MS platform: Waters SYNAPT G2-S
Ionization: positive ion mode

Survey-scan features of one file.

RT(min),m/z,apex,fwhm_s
12.83,122.072,1.9e2,31
12.91,663.451,1.4e3,11
12.91,175.134,4.8e2,19
12.91,383.310,2.0e2,24
12.91,387.135,2.0e2,24
12.91,237.170,1.8e2,24
12.91,206.154,1.8e2,52
12.91,269.209,1.7e2,39
12.91,164.082,1.4e2,34
12.97,371.162,1.7e3,39
12.97,745.593,6.7e2,55
12.97,152.119,4.1e2,122
12.97,295.188,3.2e2,50
12.97,175.086,2.4e2,23
12.97,167.078,2.1e2,55
12.97,163.088,1.7e2,36
13.05,137.108,9.5e2,83
13.05,125.108,4.1e2,78
13.05,191.105,2.7e2,47
13.05,773.619,2.7e2,144
13.05,309.169,2.2e2,24
13.05,769.594,1.9e2,24
13.05,843.736,1.6e2,31
13.05,202.133,1.2e2,28
13.05,171.121,9.9e1,28
13.10,177.114,3.1e2,44
13.10,156.081,1.8e2,44
13.10,231.134,1.2e2,19
13.16,339.156,6.2e2,28
13.16,102.129,3.7e2,11
13.16,261.147,3.5e2,20
13.16,118.066,3.0e2,86
13.16,280.096,2.5e2,80
13.16,174.103,2.0e2,52
13.24,273.167,2.2e3,256
13.24,201.074,1.0e3,55
13.24,128.144,9.8e2,16
13.24,271.188,7.8e2,24
13.24,243.121,7.5e2,189
13.24,218.108,7.1e2,88
13.24,771.607,6.5e2,39
13.24,350.255,5.3e2,12
13.24,366.140,4.1e2,31
13.24,414.265,4.0e2,28
13.24,337.235,4.0e2,67
13.24,285.202,3.5e2,83
13.24,166.086,3.4e2,60
13.24,359.203,3.3e2,67
13.24,277.175,3.0e2,59
13.24,250.176,2.6e2,31
13.24,329.208,2.2e2,39
13.24,302.079,2.1e2,28
13.29,194.118,1.8e3,21
13.29,107.968,1.1e3,25
13.29,845.704,1.0e3,13
13.29,110.072,9.1e2,47
13.29,341.265,7.2e2,24
13.29,163.098,6.4e2,24
13.29,201.111,6.1e2,13
13.29,135.003,5.1e2,13
13.29,255.120,4.0e2,23
13.29,237.111,3.0e2,32
13.29,349.183,2.7e2,55
13.37,165.114,2.4e3,20
13.37,103.956,2.2e3,36
13.37,213.111,2.0e3,23
13.37,125.072,1.3e3,16
13.37,231.123,1.3e3,21
13.37,144.983,1.2e3,31
13.37,166.098,1.1e3,21
13.37,105.954,9.9e2,35
13.37,107.061,5.3e2,16
13.43,143.981,2.2e3,12
13.43,204.889,2.2e3,15
13.43,112.968,2.1e3,12
13.43,100.511,2.1e3,12
13.43,102.955,2.0e3,12
13.43,143.960,1.9e3,12
13.43,170.929,1.6e3,12
13.43,197.918,9.1e2,12
13.43,133.064,8.6e2,23
13.43,145.955,8.5e2,15
13.43,182.962,8.0e2,12
13.43,119.958,7.6e2,12
13.43,206.885,6.3e2,15
13.43,264.901,6.3e2,15
13.51,137.965,8.5e2,20
13.51,156.891,8.5e2,16
13.51,146.981,6.8e2,36
13.51,125.964,6.3e2,20
13.51,134.943,6.2e2,43
13.51,290.075,4.1e2,28
13.51,220.112,3.9e2,52
13.51,237.884,1.8e2,28
13.57,108.962,1.9e3,24
13.57,122.964,1.0e3,23
13.57,109.970,9.5e2,20
13.57,154.967,2.6e2,39
13.63,111.969,1.1e3,39
13.63,140.962,4.6e2,39
13.63,104.009,4.2e2,31
13.63,115.979,3.5e2,28
13.63,112.980,3.3e2,28
13.70,102.014,2.1e3,43
13.70,230.891,1.5e3,28
13.70,179.991,1.0e3,62
13.70,158.004,4.5e2,20
13.70,244.917,3.6e2,39
13.70,218.912,2.5e2,63
13.76,141.959,2.8e3,47
13.76,160.965,4.4e2,47
13.76,212.921,3.3e2,64
13.76,127.974,2.8e2,23
13.76,153.932,2.5e2,39
13.76,347.816,2.0e2,47
13.76,347.854,2.0e2,55
13.84,307.860,1.2e3,67
13.84,116.975,1.2e3,70
13.84,172.978,9.0e2,52
13.84,192.923,7.5e2,44
13.84,210.938,7.4e2,24
13.84,135.993,6.2e2,52
13.84,193.931,4.9e2,31
13.84,310.937,4.4e2,60
13.84,258.886,4.3e2,39
13.84,131.963,4.2e2,75
13.84,311.835,4.0e2,31
13.84,234.943,3.7e2,20
13.84,217.860,3.2e2,32
13.84,146.953,3.0e2,28
13.84,207.880,1.7e2,31
13.84,307.942,1.7e2,36
13.90,142.966,1.5e3,36
13.90,262.858,7.9e2,51
13.90,192.936,6.3e2,31
13.90,197.910,5.9e2,23
13.90,411.757,5.2e2,36
13.90,252.896,5.0e2,20
13.90,392.817,5.0e2,47
13.90,201.927,4.1e2,60
13.90,290.857,4.1e2,36
13.90,295.837,3.0e2,47
13.90,284.851,2.9e2,28
13.90,198.399,2.7e2,31
13.90,113.941,2.4e2,72
13.90,440.825,2.4e2,23
13.90,207.904,2.0e2,31
13.90,143.041,2.0e2,43
13.90,103.008,1.9e2,31
13.97,142.967,1.7e3,39
13.97,114.972,1.4e3,51
13.97,201.888,1.3e3,49
13.97,357.844,1.0e3,39
13.97,168.919,6.6e2,35
13.97,234.862,4.9e2,20
13.97,114.963,4.1e2,55
13.97,181.986,3.7e2,44
13.97,250.955,3.5e2,63
13.97,172.862,2.8e2,39
13.97,261.899,2.7e2,36
13.97,311.935,2.3e2,55
14.03,166.959,8.5e2,47
14.03,251.903,6.8e2,55
14.03,348.887,4.4e2,28
14.03,263.870,4.3e2,20
14.03,196.411,3.2e2,32
14.03,176.935,2.9e2,32
14.03,464.745,1.5e2,59
14.09,183.916,4.0e2,36
14.09,213.891,3.7e2,52
14.09,177.968,3.0e2,28
14.09,373.814,2.2e2,44
14.09,377.849,1.4e2,55
14.17,329.846,5.8e2,55
14.17,367.828,5.8e2,55
14.17,297.875,3.6e2,63
14.17,128.972,3.1e2,24
14.17,412.764,2.5e2,36
14.17,367.890,2.3e2,32
14.17,402.804,2.0e2,47
14.17,101.965,1.9e2,32
14.22,192.931,4.4e2,40
14.22,303.883,3.0e2,63
14.22,211.930,2.6e2,55
14.30,368.830,2.6e2,34
14.30,341.844,1.8e2,23
14.36,219.934,2.6e2,40
14.43,145.105,2.1e2,55
14.43,280.865,1.4e2,36
14.43,387.840,1.3e2,42
14.49,149.927,4.1e2,20
14.49,247.882,3.1e2,47
14.49,363.866,2.8e2,36
14.49,309.862,1.9e2,20
14.55,325.868,4.6e2,55
14.55,130.978,2.0e2,36
14.63,114.959,2.9e2,20
14.63,344.872,1.6e2,32
